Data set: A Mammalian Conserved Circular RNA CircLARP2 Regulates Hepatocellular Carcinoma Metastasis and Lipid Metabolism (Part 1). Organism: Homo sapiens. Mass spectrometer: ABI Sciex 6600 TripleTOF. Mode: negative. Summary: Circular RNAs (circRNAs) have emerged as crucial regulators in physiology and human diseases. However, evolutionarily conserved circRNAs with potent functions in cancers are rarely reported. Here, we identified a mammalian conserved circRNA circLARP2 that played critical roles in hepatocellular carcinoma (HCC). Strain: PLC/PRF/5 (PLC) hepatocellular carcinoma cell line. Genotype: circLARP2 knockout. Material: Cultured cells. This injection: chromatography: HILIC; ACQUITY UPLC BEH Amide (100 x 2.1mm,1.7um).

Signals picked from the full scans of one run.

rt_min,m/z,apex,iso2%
17.20,332.9231,1.5e5,-
17.20,240.9292,1.2e5,-
17.20,232.9151,1.1e5,-
17.20,333.9393,1.1e5,-
17.20,308.9171,1.0e5,-
17.20,265.9515,9.6e4,-
17.20,400.9104,9.3e4,-
17.22,1177.9121,1.7e5,29
17.22,303.9144,1.4e5,-
17.22,1135.9401,1.3e5,-
17.22,218.9826,1.2e5,-
17.24,1109.9246,6.9e5,32
17.24,1083.9089,3.7e5,27
17.24,850.7897,9.8e4,-
17.28,875.7378,8.9e5,18
17.28,901.7535,7.8e5,20
17.28,849.7218,2.8e5,21
17.28,865.7088,1.4e5,45
17.28,230.9563,1.3e5,-
17.31,1433.0343,5.6e5,15
17.31,1460.0538,2.9e5,11
17.31,1484.0619,2.8e5,44
17.31,891.7244,1.5e5,55
17.33,927.7695,2.7e5,-
17.37,1149.9560,1.2e5,39
17.37,902.8209,1.0e5,-
17.38,1191.9281,4.9e5,28
17.38,238.9322,2.3e5,-
17.38,306.9201,2.1e5,-
17.38,1259.9150,1.5e5,32
17.38,1114.9150,1.5e5,36
17.38,323.2215,1.4e5,13
17.38,351.2530,1.3e5,-
17.38,1233.8997,1.2e5,-
17.38,1113.9092,1.2e5,-
17.40,1165.9119,4.4e5,26
17.40,1087.8948,1.2e5,51
17.44,889.7534,3.7e5,18
17.44,915.7694,2.9e5,21
17.44,1132.8718,2.1e5,-
17.44,933.7591,2.0e5,-
17.44,863.7378,1.5e5,-
17.44,953.7848,9.9e4,-
17.46,249.9788,8.8e5,-
17.47,452.9244,2.7e5,-
17.49,384.9366,4.7e5,-
17.49,956.8685,2.8e5,-
17.49,233.9311,1.5e5,-
17.51,242.9441,1.1e6,-
17.51,930.8527,3.8e5,-
17.51,1137.9561,2.0e5,32
17.51,1134.8841,1.4e5,27
17.51,294.9543,1.3e5,-
17.51,905.8403,1.2e5,-
17.53,1111.9402,4.2e5,30
17.53,226.9666,2.0e5,-
17.53,935.7745,1.7e5,-
17.53,1108.8716,1.2e5,37
17.54,919.7568,1.6e5,59
17.54,285.9095,1.2e5,-
17.54,336.9429,1.1e5,-
17.56,256.9558,2.0e5,-
17.56,893.7399,1.6e5,-
17.56,209.9271,1.6e5,-
17.60,877.7535,6.5e5,19
17.64,944.8686,1.1e5,-
17.65,930.8529,3.5e5,-
17.65,955.8008,3.2e5,23
17.65,904.8369,2.0e5,-
17.65,918.8532,1.7e5,-
17.65,1151.9727,1.1e5,35
17.67,1125.9560,7.6e5,30
17.71,917.7854,3.5e5,18
17.71,943.8009,2.8e5,17
17.71,891.7694,1.2e5,24
17.73,323.2216,1.4e5,-
17.73,361.1646,9.6e4,-
17.74,299.9201,1.5e5,-
17.74,351.2530,1.3e5,-
17.74,303.9146,1.1e5,-
17.76,1174.9407,1.1e5,30
17.76,861.7582,9.4e4,-
17.78,932.8685,4.3e5,-
17.78,958.8841,3.9e5,-
17.78,1086.8873,1.4e5,31
17.85,957.8162,8.0e5,23
17.87,905.7850,7.1e5,20
17.87,879.7651,1.3e5,-
17.89,958.8841,3.7e5,-
17.89,983.8321,1.7e5,-
17.91,960.8988,3.1e5,-
17.91,932.8685,3.1e5,-
17.91,887.7744,1.3e5,-
17.91,946.8842,9.6e4,-
17.93,861.7581,9.2e4,-
17.96,945.8164,2.1e5,18
17.96,971.8322,1.5e5,18
17.96,919.7999,9.8e4,20
17.98,889.7900,5.9e5,22
17.98,915.8059,1.1e5,22
18.00,863.7744,5.7e5,21
18.00,853.7456,1.2e5,47
18.00,837.7586,1.2e5,-
18.04,323.2216,1.8e5,-
18.04,351.2530,1.6e5,-
18.06,975.8192,1.5e5,60
18.07,949.8033,1.5e5,56
18.09,959.8324,6.3e5,23
18.09,985.8481,4.6e5,27
18.09,1011.8638,1.4e5,-
18.11,933.8169,3.3e5,20
18.13,962.9118,1.1e5,-
18.18,420.9081,1.0e5,-
18.18,973.8482,9.2e4,-
18.20,917.8216,2.3e5,18
18.22,891.8060,3.7e5,19
18.22,881.7774,1.2e5,59
18.22,943.8374,1.1e5,-
18.28,1013.8797,3.4e5,28
18.28,1003.8507,1.4e5,70
18.29,987.8637,3.1e5,24
18.29,977.8351,1.3e5,63
18.31,961.8483,9.8e4,33
18.42,919.8370,1.0e5,-
18.42,226.9658,9.6e4,-
18.46,1041.9111,2.0e5,29
18.48,1032.8863,9.6e4,30
18.50,1015.8954,2.5e5,31
18.50,1005.8665,1.3e5,60
18.50,989.8800,1.1e5,31
18.57,323.2217,2.0e5,-
18.57,333.9395,1.7e5,-
18.57,296.8914,1.4e5,-
18.57,300.9034,1.2e5,-
18.57,265.9517,1.2e5,-
18.57,298.8885,9.9e4,-
18.64,1262.0152,2.2e5,46
18.68,1043.9267,1.4e5,33
18.68,1017.9110,1.3e5,-
18.72,351.2532,1.7e5,-
18.74,379.2700,1.4e5,-
18.77,510.8835,1.0e5,-
18.79,364.8792,9.4e4,-
18.79,401.9270,9.4e4,-
18.87,255.2338,2.1e5,-
18.90,283.2653,2.4e5,-
18.92,377.2744,2.2e5,-
18.96,236.1060,1.3e5,-
19.05,361.1649,1.3e5,-
19.05,232.9153,9.6e4,-
19.07,226.9630,1.0e5,-
19.31,243.9538,1.1e5,-
19.51,265.1490,2.4e5,-
19.51,312.1734,1.1e5,-
19.65,325.1857,5.2e5,-
19.69,311.1699,5.3e5,-
19.83,339.2014,3.6e5,-
19.91,379.1577,9.3e4,-
19.96,297.1542,1.8e5,-
19.98,326.1891,1.1e5,-
20.14,228.9034,1.6e5,-
20.29,288.8598,1.1e5,-
20.49,393.1735,9.2e4,-
20.54,255.9228,1.1e5,-
20.68,286.8626,1.2e5,-
20.70,205.8400,2.3e5,-
20.72,313.8818,1.0e5,-
20.74,227.8949,1.3e5,-
20.79,323.9106,2.2e5,-
20.79,230.9005,1.1e5,-
20.85,239.9500,1.4e5,-
20.87,207.8371,2.3e5,-
20.94,296.8915,3.5e5,-
20.99,217.8660,1.7e5,-
21.03,299.9203,3.8e5,-
21.03,215.8689,2.5e5,-
21.03,298.8885,2.3e5,-
21.05,265.9517,2.2e5,-
21.05,357.8793,1.5e5,-
21.05,425.8670,1.1e5,-
21.05,232.9318,1.0e5,-
21.06,303.9147,1.5e5,-
21.08,366.8761,1.4e5,-
21.10,391.8985,1.6e5,-
21.12,236.9305,1.1e5,-
21.13,238.9324,7.6e5,-
21.13,367.9080,4.8e5,6
21.13,225.8978,4.2e5,-
21.13,435.8956,3.1e5,-
21.13,364.8792,2.3e5,-
21.13,432.8669,2.2e5,-
21.13,459.8867,1.5e5,-
21.13,434.8637,1.4e5,-
21.13,503.8839,1.3e5,-
21.13,429.8616,9.3e4,-
21.15,374.9080,1.0e6,31
21.15,333.9396,4.6e5,-
21.15,240.9295,2.6e5,-
21.15,568.8426,2.2e5,-
21.15,500.8551,2.2e5,-
21.15,636.8304,2.0e5,-
21.15,704.8184,1.9e5,-
21.15,527.8746,1.6e5,-
21.15,502.8520,1.5e5,-
21.15,595.8629,1.3e5,-
21.17,401.9271,3.8e5,-
21.17,458.8704,2.2e5,-
21.17,292.9880,1.7e5,-
21.17,390.8834,1.5e5,-
21.17,570.8398,1.5e5,-
21.17,638.8276,1.3e5,-
21.17,731.8373,1.0e5,-
21.19,510.8834,9.6e5,30
21.19,442.8957,9.4e5,30
21.19,469.9158,3.7e5,-
21.19,526.8571,2.8e5,-
21.19,537.9043,2.8e5,-
21.19,605.8916,2.7e5,-
21.19,360.9757,2.1e5,-
21.19,673.8774,1.9e5,-
21.19,428.9631,1.9e5,-
21.19,322.8945,1.7e5,-
21.19,782.9177,1.7e5,-
21.19,564.9387,1.6e5,-
21.19,496.9513,1.5e5,-
21.19,331.0014,1.5e5,-
21.19,528.8547,1.2e5,-
21.19,706.8156,1.1e5,-
21.21,578.8714,9.2e5,32
21.21,646.8595,7.5e5,35
21.21,332.9234,7.5e5,-
21.21,714.8475,6.4e5,31
21.21,439.8901,4.7e5,-
21.21,264.9354,4.0e5,-
21.21,317.9525,3.5e5,-
21.21,662.8330,3.2e5,-
21.21,594.8447,3.1e5,-
21.21,730.8213,2.8e5,-
21.21,798.8093,2.8e5,39
21.21,356.9420,2.4e5,-
21.21,402.8865,1.7e5,-
21.21,772.8053,1.6e5,-
21.21,621.8635,1.5e5,-
21.21,664.8310,1.4e5,-
21.21,596.8426,1.4e5,-
21.21,553.8765,1.1e5,-
21.21,334.8990,1.1e5,-
21.21,769.8012,1.1e5,-
21.21,700.9146,1.1e5,-
21.21,772.8909,1.1e5,-
21.22,782.8351,5.2e5,35
21.22,850.8238,3.7e5,33
21.22,646.9420,1.7e5,-
21.22,560.9055,1.6e5,-
21.22,578.9544,1.5e5,-
21.22,850.9046,1.4e5,-
21.22,466.9767,1.3e5,-
21.22,840.7944,1.3e5,-
21.22,918.8933,1.2e5,-
21.22,662.9159,1.0e5,-
21.22,727.8162,1.0e5,-
21.22,398.9890,1.0e5,-
21.24,604.8740,8.7e5,-
21.24,468.8987,8.5e5,-
21.24,740.8498,7.3e5,-
21.24,371.9025,3.2e5,-
21.24,643.8534,2.9e5,-
21.24,779.8284,2.6e5,-
21.24,424.9295,2.1e5,-
21.24,866.7978,2.1e5,-
21.24,492.9174,2.0e5,-
21.24,934.7867,1.7e5,45
21.24,387.1159,1.6e5,-
21.24,1080.7890,1.5e5,-
21.24,877.8376,1.5e5,-
21.24,611.8639,1.3e5,-
21.24,758.8721,1.2e5,-
21.24,732.8200,1.1e5,-
21.24,622.8963,9.9e4,-
21.24,404.8836,9.7e4,-
21.24,1018.7491,9.4e4,-
21.24,1132.8030,9.4e4,-
21.26,536.8863,9.9e5,-
21.26,400.9108,8.5e5,-
21.26,860.8516,7.6e5,-
21.26,808.8378,6.6e5,12
21.26,507.8777,4.6e5,-
21.26,944.8135,3.3e5,-
21.26,575.8652,3.2e5,-
21.26,711.8408,3.1e5,-
21.26,249.9647,2.6e5,-
21.26,847.8165,2.1e5,-
21.26,288.9542,1.9e5,-
21.26,915.8032,1.9e5,-
21.26,714.9295,1.8e5,-
21.26,825.8264,1.4e5,-
21.26,318.9534,1.3e5,-
21.26,651.8751,1.3e5,-
21.26,757.8368,1.2e5,-
21.26,263.0136,1.2e5,-
21.26,606.8745,1.1e5,-
21.26,747.8407,1.1e5,-
21.26,583.8867,1.1e5,-
21.26,773.8129,1.1e5,-
21.26,768.9018,9.8e4,-
21.26,837.7892,9.5e4,-
21.26,659.8279,9.4e4,-
21.28,792.8637,1.1e6,9
21.28,928.8399,5.6e5,-
21.28,630.8882,3.6e5,-
21.28,996.8270,3.3e5,-
21.28,986.7995,2.2e5,-
21.28,741.8649,2.1e5,-
21.28,902.8405,2.0e5,-
21.28,1054.7863,1.9e5,-
21.28,632.9266,1.6e5,-
21.28,634.8920,1.5e5,-
21.28,543.8760,1.4e5,-
21.28,1002.7746,1.2e5,-
21.28,690.8836,1.2e5,-
21.28,803.8294,1.1e5,-
21.28,679.8521,1.1e5,-
21.28,407.9007,1.0e5,-
21.28,1058.7955,9.7e4,-
21.28,795.8049,9.3e4,-
21.29,672.8619,7.8e5,-
21.29,876.8259,4.2e5,-
21.29,918.8118,3.4e5,-
21.29,854.8342,2.7e5,-
21.29,562.9008,2.6e5,-
21.29,626.8783,2.2e5,-
21.29,1012.8028,2.1e5,-
21.29,922.8223,2.1e5,-
21.29,558.8896,2.1e5,-
21.29,498.9172,1.7e5,-
21.29,762.8530,1.7e5,-
21.29,1064.8166,1.6e5,-
21.29,1028.7797,1.3e5,-
21.29,780.8305,1.3e5,-
21.29,689.8509,1.1e5,-
21.29,898.8275,1.1e5,-
21.29,770.8665,1.0e5,-
21.29,778.8234,1.0e5,-
21.29,1044.7563,9.9e4,-
21.29,888.7972,9.5e4,-
21.31,766.8629,2.9e5,-
21.31,834.8517,2.3e5,-
21.31,734.8320,2.1e5,-
21.31,870.8088,1.7e5,-
21.31,990.8088,1.7e5,-
21.31,830.8404,1.6e5,-
21.31,908.7827,1.5e5,46
21.31,475.8886,1.4e5,-
21.31,983.7914,1.3e5,-
21.31,970.8265,1.2e5,-
21.31,702.8797,1.1e5,-
21.31,966.8128,1.1e5,-
21.31,1048.7723,1.1e5,-
21.31,633.8252,9.9e4,-
21.33,718.8585,4.6e5,-
21.33,698.8761,3.3e5,-
21.33,694.8659,2.3e5,-
21.33,892.8052,2.0e5,-
21.33,960.7914,1.5e5,-
21.33,844.8065,1.4e5,87
21.33,920.8082,9.9e4,-
21.35,824.8173,2.5e5,-
21.35,756.8292,2.0e5,-
21.35,566.9044,1.8e5,-
21.35,666.8449,1.8e5,-
21.35,598.8561,1.7e5,-
21.35,776.8186,1.6e5,-
21.35,620.8571,1.5e5,-
21.35,938.7978,1.5e5,-
21.35,339.9132,1.3e5,-
21.35,426.9252,1.1e5,-
21.35,685.8410,9.9e4,-
21.35,868.7964,9.7e4,-
21.35,746.8016,9.5e4,-
21.37,650.8708,4.8e5,-
21.37,786.8467,3.4e5,-
21.37,343.9963,2.8e5,-
21.37,912.7950,1.8e5,-
21.37,802.8213,1.7e5,-
21.37,896.8212,1.5e5,-
21.37,490.9021,1.4e5,-
21.37,964.8071,1.1e5,-
21.37,818.8038,9.9e4,-
21.38,582.8830,6.4e5,-
21.38,362.9425,2.6e5,-
21.38,760.8460,2.1e5,-
21.38,828.8340,1.8e5,-
21.38,754.8291,1.2e5,-
21.38,848.8183,1.1e5,-
21.38,1006.7874,1.0e5,-
21.38,882.7771,1.0e5,-
21.40,494.9136,2.1e5,-
21.40,708.8311,2.0e5,-
21.40,640.8436,1.9e5,-
21.40,688.8426,1.8e5,-
